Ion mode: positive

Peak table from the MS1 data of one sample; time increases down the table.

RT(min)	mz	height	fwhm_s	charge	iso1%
16.68	653.684	1.5e1	5	-	-
16.68	338.342	5.0e1	9	-	-
16.68	607.602	3.4e1	5	-	-
16.68	589.525	3.1e1	2	-	-
16.68	537.507	3.0e1	6	-	-
16.68	522.492	2.9e1	7	-	-
16.68	704.686	2.8e1	7	-	-
16.68	591.561	2.8e1	3	-	-
16.68	680.689	2.2e1	5	-	-
16.68	546.498	2.2e1	4	-	-
16.68	716.707	2.0e1	4	-	-
16.68	694.661	1.9e1	3	-	-
16.68	331.204	1.6e1	3	-	-
16.68	537.379	1.1e1	3	-	-
16.69	401.292	3.2e1	5	-	-
16.69	623.621	3.0e1	8	-	-
16.69	567.559	2.8e1	12	-	-
16.69	681.665	1.4e1	5	-	-
16.70	650.646	3.9e1	8	-	-
16.70	422.332	3.6e1	3	-	-
16.70	678.679	3.2e1	5	-	-
16.70	597.591	2.8e1	5	-	-
16.70	503.404	1.6e1	5	-	-
16.70	136.026	1.2e1	3	-	-
16.71	636.630	4.7e1	3	-	-
16.71	526.527	3.3e1	6	-	-
16.71	676.668	2.7e1	5	-	-
16.72	537.523	2.4e1	5	-	-
16.72	441.360	2.4e1	4	-	-
16.72	795.524	1.8e1	8	-	-
16.72	765.540	1.3e1	5	-	-
16.72	446.314	1.0e1	4	-	-
16.73	783.556	5.0e1	4	-	-
16.73	357.253	4.3e1	4	-	-
16.73	574.508	3.5e1	3	-	-
16.73	645.597	2.5e1	3	-	-
16.73	527.526	1.8e1	5	-	-
16.74	634.601	4.4e1	5	-	-
16.74	591.545	4.3e1	9	-	-
16.74	534.491	2.7e1	5	-	-
16.74	545.480	2.3e1	4	-	-
16.74	508.470	2.3e1	8	-	-
16.74	518.455	1.3e1	5	-	-
16.75	548.506	3.8e1	3	-	-
16.75	445.316	2.8e1	5	-	-
16.75	615.554	2.6e1	7	-	-
16.75	587.532	2.5e1	6	-	-
16.75	700.660	2.3e1	4	-	-
16.75	642.579	2.1e1	6	-	-
16.76	590.564	4.8e1	6	-	-
16.76	540.536	3.6e1	4	-	-
16.76	565.544	3.2e1	7	-	-
16.76	553.543	2.9e1	10	-	-
16.76	633.617	2.0e1	3	-	-
16.76	625.513	1.6e1	8	-	-
16.77	579.554	4.3e1	8	-	-
16.77	674.644	4.1e1	8	-	-
16.77	624.195	3.5e1	6	-	-
16.77	626.201	2.5e1	3	-	-
16.77	489.351	2.4e1	5	-	-
16.77	638.219	1.6e1	4	-	-
16.77	124.085	1.3e1	12	-	-
16.78	644.604	3.8e1	4	-	-
16.78	607.576	3.6e1	3	-	-
16.78	624.642	3.5e1	4	-	-
16.78	563.524	2.7e1	6	-	-
16.78	625.201	2.4e1	9	-	-
16.78	670.605	2.4e1	7	-	-
16.78	473.341	2.1e1	3	-	-
16.78	265.959	2.0e1	4	-	-
16.78	136.023	1.2e1	4	-	-
16.79	662.646	5.0e1	11	-	-
16.79	589.539	4.1e1	14	-	-
16.79	520.474	2.6e1	7	-	-
16.79	575.405	2.1e1	4	-	-
16.79	341.264	2.0e1	4	-	-
16.79	492.438	1.2e1	6	-	-
16.79	477.381	1.2e1	5	-	-
16.79	499.395	1.1e1	5	-	-
16.79	112.017	1.1e1	9	-	-
16.79	358.264	1.0e1	6	-	-
16.80	650.638	5.1e1	4	-	-
16.80	593.577	4.5e1	3	-	-
16.80	658.602	3.4e1	6	-	-
16.80	577.527	3.3e1	3	-	-
16.80	551.537	3.3e1	6	-	-
16.80	549.493	2.6e1	4	-	-
16.80	111.020	2.4e1	13	-	-
16.80	112.088	2.1e1	5	-	-
16.81	646.607	4.4e1	6	-	-
16.81	635.631	3.4e1	4	-	-
16.81	572.502	2.6e1	5	-	-
16.81	717.685	1.3e1	4	-	-
16.81	675.672	1.2e1	4	-	-
16.81	450.406	1.0e1	5	-	-
16.81	102.073	9.8e0	4	-	-
16.82	487.364	2.6e1	5	-	-
16.82	631.589	2.6e1	5	-	-
16.82	273.161	2.1e1	5	-	-
16.82	507.463	1.7e1	4	-	-
